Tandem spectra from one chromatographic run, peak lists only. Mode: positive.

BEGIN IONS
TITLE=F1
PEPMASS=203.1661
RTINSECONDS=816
67.053 131
69.069 173
77.038 65
79.053 228
81.069 170
91.055 356
93.070 221
95.085 324
105.070 999
106.074 107
107.086 142
109.104 72
118.069 79
119.085 689
121.100 106
123.116 82
131.085 215
132.090 98
133.103 213
145.104 214
147.118 475
160.120 100
END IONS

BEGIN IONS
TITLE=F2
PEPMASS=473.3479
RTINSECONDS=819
123.079 54
219.175 173
220.176 42
237.184 999
238.189 186
END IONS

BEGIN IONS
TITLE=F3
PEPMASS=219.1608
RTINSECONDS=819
67.054 336
69.068 187
79.054 196
91.053 198
93.071 452
95.085 199
97.065 468
105.069 328
107.086 392
109.101 303
111.081 870
117.069 153
119.083 307
121.102 458
135.084 289
135.113 209
145.099 303
147.114 305
163.111 292
176.119 229
189.127 999
204.151 999
END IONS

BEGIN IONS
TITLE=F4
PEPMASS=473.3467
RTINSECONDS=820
219.173 187
237.184 999
238.188 151
END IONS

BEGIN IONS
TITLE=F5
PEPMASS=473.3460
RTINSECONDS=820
219.174 172
237.185 999
238.188 153
END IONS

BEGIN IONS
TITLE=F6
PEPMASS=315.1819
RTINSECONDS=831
71.046 81
157.096 148
185.097 274
187.144 111
199.110 96
201.126 153
211.144 159
213.130 189
214.129 103
223.133 96
227.142 497
228.151 105
239.143 999
240.148 124
241.157 425
242.157 125
263.177 138
269.189 276
270.190 91
279.168 159
297.188 148
300.063 123
END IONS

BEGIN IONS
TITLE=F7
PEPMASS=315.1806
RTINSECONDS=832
95.084 71
173.095 128
185.096 198
187.146 55
197.136 70
199.110 127
211.145 81
213.128 179
223.147 78
225.125 69
226.130 57
227.146 394
237.125 75
239.141 999
240.147 187
241.154 438
242.158 66
255.142 58
269.192 220
279.178 82
297.184 157
298.188 92
END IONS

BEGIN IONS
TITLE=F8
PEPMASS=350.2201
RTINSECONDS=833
107.085 98
109.101 116
115.039 99
135.076 158
173.094 447
175.112 117
223.113 103
223.142 106
227.142 202
239.141 999
240.146 301
241.161 358
269.189 290
279.174 285
280.192 125
287.192 97
297.185 509
298.188 121
315.198 419
317.214 131
334.023 256
336.023 100
END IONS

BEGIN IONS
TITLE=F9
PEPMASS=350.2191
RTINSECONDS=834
135.079 126
135.121 74
139.074 100
173.097 447
175.108 94
187.111 75
203.146 76
223.115 92
223.148 91
225.127 190
227.145 191
228.159 75
239.140 999
240.146 155
241.157 288
269.189 328
279.178 209
280.176 85
297.188 494
298.180 118
315.194 353
316.199 80
END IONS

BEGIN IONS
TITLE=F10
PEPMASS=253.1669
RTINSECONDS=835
67.056 67
69.070 72
81.069 129
93.069 104
95.087 221
105.070 151
107.084 138
109.066 124
109.102 144
110.077 70
111.080 63
119.087 112
121.101 67
123.081 938
123.125 85
124.088 999
125.090 155
133.101 99
137.096 93
138.100 146
147.117 70
193.151 77
END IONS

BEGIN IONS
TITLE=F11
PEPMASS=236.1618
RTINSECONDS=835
67.054 173
69.070 375
79.054 211
81.070 470
83.085 166
91.054 165
93.070 615
95.086 476
97.064 579
105.070 275
107.085 679
109.101 471
111.080 676
119.087 283
121.101 711
123.080 999
125.095 229
133.103 207
135.117 375
137.095 221
145.101 188
163.113 188
END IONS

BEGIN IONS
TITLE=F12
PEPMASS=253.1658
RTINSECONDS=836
79.053 62
81.069 103
93.070 104
95.087 175
97.063 46
105.068 86
107.084 93
109.063 152
109.101 90
110.073 55
119.089 50
121.100 94
122.071 51
123.079 944
124.086 999
125.091 167
135.082 57
137.096 150
138.103 136
145.100 48
177.126 91
193.151 61
END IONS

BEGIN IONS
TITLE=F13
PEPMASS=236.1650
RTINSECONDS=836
67.055 189
69.070 334
79.054 289
81.070 381
83.084 270
91.054 172
93.071 571
95.086 541
97.064 587
105.070 263
107.085 719
109.101 468
111.080 656
119.087 447
121.101 839
123.081 999
125.095 257
135.117 428
137.096 275
145.102 192
159.118 158
163.111 200
END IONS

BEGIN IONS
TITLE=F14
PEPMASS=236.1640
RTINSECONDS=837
67.054 224
69.070 367
79.054 295
81.071 402
83.085 237
93.070 678
95.086 636
97.065 547
105.069 298
107.085 884
109.101 584
111.081 655
119.085 444
121.101 819
123.081 999
125.096 245
133.101 218
135.117 609
137.096 304
145.102 196
163.114 206
219.170 161
END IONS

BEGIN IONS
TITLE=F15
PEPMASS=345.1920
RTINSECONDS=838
101.059 164
129.057 440
131.087 121
139.076 366
175.110 645
176.119 136
187.112 125
201.131 303
215.145 120
217.119 763
218.130 156
225.130 117
229.135 132
239.141 297
243.138 359
257.114 205
267.172 207
285.186 317
295.169 438
296.169 124
313.175 999
314.178 201
END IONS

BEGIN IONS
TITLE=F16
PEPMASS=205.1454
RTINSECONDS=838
69.034 774
69.070 277
81.070 320
83.048 322
91.053 301
93.070 279
95.083 478
105.070 390
107.086 779
109.065 257
109.100 400
119.084 405
121.099 258
123.079 382
130.073 296
135.077 876
145.100 999
147.113 309
149.098 298
175.110 568
187.147 309
190.137 561
END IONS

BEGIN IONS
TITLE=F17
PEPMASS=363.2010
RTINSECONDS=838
69.034 314
101.058 279
109.101 142
115.039 122
129.054 999
130.061 109
137.059 188
139.075 147
151.075 714
152.077 162
175.075 153
175.116 185
201.132 128
217.126 192
217.156 293
218.161 104
219.136 230
239.139 160
285.183 170
295.168 138
303.192 147
313.178 333
END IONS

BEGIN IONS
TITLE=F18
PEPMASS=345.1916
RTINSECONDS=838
69.031 113
101.060 184
109.100 113
129.055 549
139.074 378
175.112 856
176.115 156
201.127 300
217.120 532
218.130 124
239.144 297
241.118 100
243.138 343
257.110 118
267.173 313
277.173 144
285.190 238
286.183 95
295.171 577
296.181 141
313.179 999
314.180 223
END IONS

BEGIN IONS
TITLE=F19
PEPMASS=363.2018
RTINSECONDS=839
59.051 132
69.034 334
95.085 174
101.062 355
109.101 143
129.055 916
137.057 149
139.075 326
151.074 999
152.081 130
175.075 130
175.112 220
191.111 126
201.129 115
217.157 368
219.141 265
239.147 115
267.173 159
285.192 220
295.169 177
303.199 126
313.179 398
END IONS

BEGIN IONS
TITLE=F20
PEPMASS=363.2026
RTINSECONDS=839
59.050 168
69.034 454
95.085 250
101.060 400
109.099 150
115.040 143
123.080 165
129.054 999
137.058 242
139.075 251
151.074 988
175.078 177
175.105 166
201.125 156
217.124 183
217.158 383
219.136 270
239.146 170
267.176 156
285.183 249
295.167 230
313.184 361
END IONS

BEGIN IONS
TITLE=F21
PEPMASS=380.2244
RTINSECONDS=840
59.049 52
69.033 105
101.060 129
109.100 73
115.037 108
129.054 999
137.059 59
139.076 130
151.075 303
175.072 94
175.113 106
177.086 60
217.125 157
217.157 231
219.139 91
239.143 73
267.169 59
285.186 173
295.167 111
303.195 114
313.179 576
314.184 116
END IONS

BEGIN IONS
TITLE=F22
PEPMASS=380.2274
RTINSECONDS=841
59.050 69
69.034 124
95.086 70
101.059 156
115.039 113
123.080 84
129.054 999
139.073 167
151.076 344
175.111 78
177.093 66
201.128 95
217.154 310
218.160 63
219.138 195
239.138 90
285.186 150
295.174 76
303.190 175
313.179 380
314.180 143
331.189 91
END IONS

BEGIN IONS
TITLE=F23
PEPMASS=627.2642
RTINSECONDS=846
135.038 654
146.110 654
177.131 641
239.127 728
313.193 913
317.222 999
350.208 716
576.265 691
591.393 925
END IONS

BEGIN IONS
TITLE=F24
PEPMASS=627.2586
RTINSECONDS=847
121.062 775
220.176 764
221.155 870
235.157 693
281.192 623
331.194 999
458.272 576
609.339 717
END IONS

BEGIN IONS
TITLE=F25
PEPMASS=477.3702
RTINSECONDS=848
95.080 79
105.066 59
111.080 50
149.131 52
161.125 56
189.129 49
189.161 70
192.140 69
199.143 90
203.177 506
204.186 75
205.161 55
207.141 50
219.166 112
221.189 999
222.198 124
236.154 48
237.185 230
238.189 79
239.198 82
358.163 51
459.290 50
END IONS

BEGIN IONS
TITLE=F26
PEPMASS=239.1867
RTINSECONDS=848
67.055 179
69.069 194
79.054 136
81.069 391
91.054 181
93.071 437
95.085 501
97.066 312
105.071 198
107.086 509
109.101 373
111.081 999
119.086 242
121.102 466
123.080 665
123.111 136
133.101 163
135.115 213
137.096 229
147.116 243
149.137 191
203.177 148
END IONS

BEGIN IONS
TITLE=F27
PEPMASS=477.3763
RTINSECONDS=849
109.101 42
133.107 44
135.170 43
201.160 62
203.181 209
204.186 41
219.170 87
221.115 41
221.188 999
222.194 160
237.182 79
239.195 97
245.113 42
END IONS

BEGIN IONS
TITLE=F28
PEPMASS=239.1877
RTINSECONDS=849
69.070 274
79.053 199
81.069 340
83.086 147
93.070 412
95.085 574
97.064 566
105.069 366
107.085 541
109.101 348
111.080 999
119.085 301
121.101 589
123.079 755
125.095 153
133.103 190
135.116 301
137.095 205
147.116 304
149.131 258
203.176 134
221.186 136
END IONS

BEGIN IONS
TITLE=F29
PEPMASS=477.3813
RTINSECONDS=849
81.075 50
105.065 53
111.081 73
113.044 48
119.087 65
133.100 60
147.119 60
149.131 92
161.129 72
191.141 59
191.201 53
203.176 274
207.135 59
217.161 83
219.165 59
221.192 999
222.196 135
235.167 49
237.183 85
238.189 83
407.444 49
423.246 58
END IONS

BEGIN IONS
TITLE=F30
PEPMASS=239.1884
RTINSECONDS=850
67.053 205
69.069 281
79.054 191
81.070 459
83.085 171
93.071 588
95.085 598
97.065 677
105.070 335
107.085 710
109.100 579
111.081 999
119.087 396
121.101 585
123.080 902
123.117 213
125.095 167
133.100 233
135.116 259
137.096 372
147.116 361
149.131 258
END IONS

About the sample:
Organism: Eremophila spectabilis
Acquired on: micrOTOF-Q II
Study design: Leaf extracts of 291 species and subspecies of the plant tribe Myoporeae, mainly Eremophila, were profiled by untargeted LC-MS/MS to build a molecular network of chemical diversity. Samples are grouped by phylogenetic clade, leaf traits, pollination, distribution and traditional use. Pooled QC samples are included.
Phylogenetic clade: h12
Material: leaf extract
Setting: eremean
Project: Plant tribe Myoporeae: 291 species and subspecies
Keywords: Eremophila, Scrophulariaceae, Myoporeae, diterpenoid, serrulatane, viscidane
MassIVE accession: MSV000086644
